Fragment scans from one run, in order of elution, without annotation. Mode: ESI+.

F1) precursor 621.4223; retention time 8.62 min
122.1009:0.11 | 136.1098:0.09 | 159.0874:0.09 | 166.1529:0.13 | 226.9608:0.19 | 242.1808:0.12 | 242.9620:0.11 | 250.8898:0.11 | 339.1159:0.11 | 360.7783:0.12 | 377.2439:0.10 | 391.7099:0.10 | 399.2216:0.14 | 431.2472:0.12 | 457.2273:0.09 | 465.6582:0.10 | 485.2686:0.10 | 512.6067:0.13 | 525.0825:0.11 | 546.2755:0.10 | 581.4662:0.10 | 618.3766:0.10 | 618.5719:0.10 | 618.9178:0.12 | 619.4180:0.21 | 619.7406:0.18 | 619.8744:0.10 | 621.4167:1.00

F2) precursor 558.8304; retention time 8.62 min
102.0938:0.26 | 136.0982:0.29 | 161.1298:0.26 | 165.0720:0.32 | 174.0513:0.39 | 174.0839:0.30 | 175.0887:0.65 | 211.1096:0.26 | 214.1015:0.26 | 228.1498:1.00 | 230.1554:0.26 | 240.1477:0.26 | 241.1313:0.73 | 242.1407:0.37 | 243.1447:0.84 | 251.0349:0.29 | 255.1478:0.29 | 315.1315:0.31 | 368.7072:0.26 | 372.8961:0.27 | 384.2029:0.28 | 460.2667:0.45 | 471.7862:0.88 | 472.2866:0.77 | 472.7933:0.43 | 555.3513:0.30 | 555.8673:0.26 | 557.1021:0.37

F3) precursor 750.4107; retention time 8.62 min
158.9544:0.10 | 197.1302:0.11 | 233.1908:0.09 | 305.1809:0.10 | 305.2330:0.11 | 315.0503:0.13 | 320.1756:0.09 | 323.1598:0.10 | 385.1710:0.09 | 414.2087:0.09 | 444.2471:0.09 | 489.1741:0.09 | 498.1863:0.09 | 610.4461:0.09 | 631.4288:0.10 | 653.3287:0.16 | 670.9323:0.09 | 687.4365:0.10 | 693.3387:0.14 | 697.4238:0.09 | 709.3735:1.00 | 710.3807:0.29 | 711.3728:0.43 | 712.3739:0.21 | 712.4212:0.09 | 713.3752:0.15 | 747.5097:0.21 | 748.5109:0.11

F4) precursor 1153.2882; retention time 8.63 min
207.0291:0.16 | 223.0813:0.16 | 225.0661:0.19 | 226.9495:0.16 | 240.1010:0.16 | 243.9434:0.16 | 265.0207:0.16 | 267.0006:0.22 | 268.0006:0.16 | 281.0469:0.16 | 282.2570:0.19 | 285.0034:0.21 | 287.0162:0.17 | 290.8072:0.25 | 301.0492:0.23 | 355.0672:0.30 | 356.0702:0.38 | 357.0591:0.34 | 358.0740:0.40 | 359.0288:0.21 | 361.0305:0.20 | 362.0385:0.19 | 372.1060:0.24 | 375.0897:0.21 | 431.0961:0.24 | 449.1058:0.22 | 1151.2845:0.99 | 1153.2803:1.00

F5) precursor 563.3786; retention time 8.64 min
100.0768:0.14 | 107.9739:0.11 | 132.0676:0.11 | 137.1382:0.12 | 151.1241:0.10 | 158.0074:0.09 | 174.0750:0.09 | 175.0877:0.16 | 184.0669:0.12 | 201.9942:0.10 | 243.1443:0.19 | 244.1521:0.16 | 266.1656:0.09 | 278.1492:0.11 | 309.2556:0.09 | 314.2385:0.09 | 333.2918:0.09 | 351.0502:0.10 | 407.2994:0.09 | 428.2891:0.11 | 433.2668:0.09 | 520.3278:0.10 | 520.5322:0.11 | 525.4099:0.15 | 549.8217:0.09 | 561.4020:0.35 | 561.8242:0.09 | 563.3789:1.00

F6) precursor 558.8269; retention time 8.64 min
81.9240:0.19 | 91.9043:0.18 | 174.0790:0.21 | 175.0863:1.00 | 176.0916:0.33 | 185.2108:0.18 | 191.1489:0.19 | 208.1159:0.22 | 228.1337:0.25 | 228.1524:0.39 | 237.2262:0.18 | 240.1482:0.19 | 241.1364:0.47 | 243.1466:0.55 | 243.9994:0.17 | 244.1534:0.20 | 244.1984:0.18 | 294.2005:0.32 | 295.2054:0.17 | 353.0929:0.19 | 404.2485:0.17 | 414.3022:0.16 | 445.7505:0.18 | 471.7808:0.39 | 471.8246:0.17 | 472.2888:0.27 | 521.3680:0.22 | 555.8818:0.16

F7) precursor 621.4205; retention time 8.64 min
107.9677:0.09 | 119.9639:0.14 | 133.1701:0.10 | 158.9670:0.10 | 163.1141:0.12 | 201.1014:0.11 | 243.2042:0.13 | 271.1830:0.10 | 311.2870:0.11 | 330.1997:0.10 | 340.3678:0.11 | 352.0689:0.09 | 375.1596:0.10 | 399.1347:0.10 | 399.2381:0.09 | 415.4089:0.10 | 481.2438:0.10 | 549.2384:0.09 | 557.5112:0.09 | 578.4473:0.09 | 579.4336:0.10 | 618.3495:0.11 | 618.4040:0.09 | 619.4112:0.33 | 619.4474:0.15 | 619.4592:0.16 | 619.7520:0.10 | 621.4185:1.00

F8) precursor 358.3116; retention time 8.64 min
106.0632:0.11 | 111.8611:0.10 | 161.0870:0.14 | 196.1200:0.11 | 202.1640:0.11 | 230.1502:0.17 | 231.1561:0.10 | 244.1922:0.12 | 245.1884:0.10 | 247.1879:0.11 | 253.1491:0.12 | 253.8621:0.16 | 258.1931:0.13 | 268.2952:0.12 | 288.2331:0.10 | 302.3713:0.15 | 312.1674:0.10 | 314.1573:0.11 | 328.2590:0.18 | 342.2791:0.32 | 342.3169:0.14 | 343.2823:0.23 | 344.2703:0.12 | 344.3073:0.14 | 353.0443:0.10 | 356.2113:0.12 | 356.2940:0.11 | 358.3086:1.00

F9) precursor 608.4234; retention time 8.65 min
86.9417:0.02 | 94.0673:0.02 | 146.0297:0.02 | 149.0456:0.05 | 150.0470:0.02 | 167.0564:0.02 | 207.0268:0.02 | 221.0847:0.02 | 239.0959:0.03 | 266.9990:0.06 | 268.9816:0.03 | 281.0534:0.04 | 283.0534:0.03 | 285.0100:0.10 | 299.0590:0.06 | 310.3205:0.02 | 355.0696:0.02 | 356.0740:0.03 | 373.0808:0.02 | 400.9890:0.03 | 402.9649:0.02 | 429.9507:0.02 | 473.4126:0.02 | 497.3741:0.02 | 510.7342:0.02 | 605.4327:0.03 | 606.3908:0.04 | 608.4204:1.00

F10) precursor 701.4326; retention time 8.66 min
74.1019:0.25 | 88.9388:0.34 | 113.0642:0.27 | 119.0935:0.28 | 158.9620:0.46 | 174.1197:0.33 | 214.1716:0.24 | 222.1199:0.23 | 226.9555:0.23 | 228.1581:0.24 | 282.1634:0.26 | 315.1070:0.24 | 359.0115:0.23 | 371.2149:0.23 | 413.1970:0.23 | 472.2571:0.29 | 474.3188:0.25 | 475.3142:0.31 | 505.8120:0.23 | 529.4290:0.29 | 530.3736:0.34 | 578.3604:0.23 | 586.4526:0.27 | 591.3080:0.24 | 629.3528:0.28 | 677.4700:0.28 | 699.4804:0.41 | 701.4289:1.00

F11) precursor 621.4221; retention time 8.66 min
105.0673:0.18 | 108.0856:0.28 | 131.0313:0.18 | 185.1350:0.18 | 187.1498:0.20 | 189.1619:0.18 | 190.1321:0.20 | 200.9490:0.16 | 210.0758:0.17 | 226.9662:0.19 | 247.0932:0.19 | 291.1399:0.21 | 301.0645:0.16 | 343.0749:0.42 | 391.9268:0.17 | 424.4590:0.16 | 452.4144:0.17 | 455.2000:0.20 | 500.2723:0.21 | 563.4056:0.19 | 589.4849:0.16 | 607.8922:0.20 | 617.6866:0.18 | 618.4288:0.29 | 618.9041:0.24 | 619.4007:0.39 | 619.8452:0.16 | 621.4181:1.00

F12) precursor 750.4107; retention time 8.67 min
108.0835:0.10 | 122.0965:0.10 | 146.0947:0.11 | 158.0975:0.11 | 161.1013:0.10 | 163.1292:0.20 | 174.0015:0.10 | 219.1665:0.11 | 275.2722:0.10 | 317.0425:0.15 | 330.1599:0.09 | 374.3236:0.10 | 413.1728:0.10 | 443.0611:0.09 | 471.1635:0.11 | 472.7719:0.10 | 535.3300:0.10 | 641.4561:0.09 | 693.3662:0.14 | 693.4721:0.12 | 695.3025:0.09 | 695.3509:0.19 | 696.3530:0.09 | 709.3785:1.00 | 710.3810:0.41 | 711.3820:0.39 | 712.3775:0.15 | 713.3826:0.10

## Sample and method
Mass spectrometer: maXis
Study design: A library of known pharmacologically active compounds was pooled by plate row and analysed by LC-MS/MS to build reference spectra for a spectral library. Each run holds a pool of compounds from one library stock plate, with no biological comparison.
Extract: methanol
Dose: 10 µM
Run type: standard
Project: NIH Pharmacologically Active Library
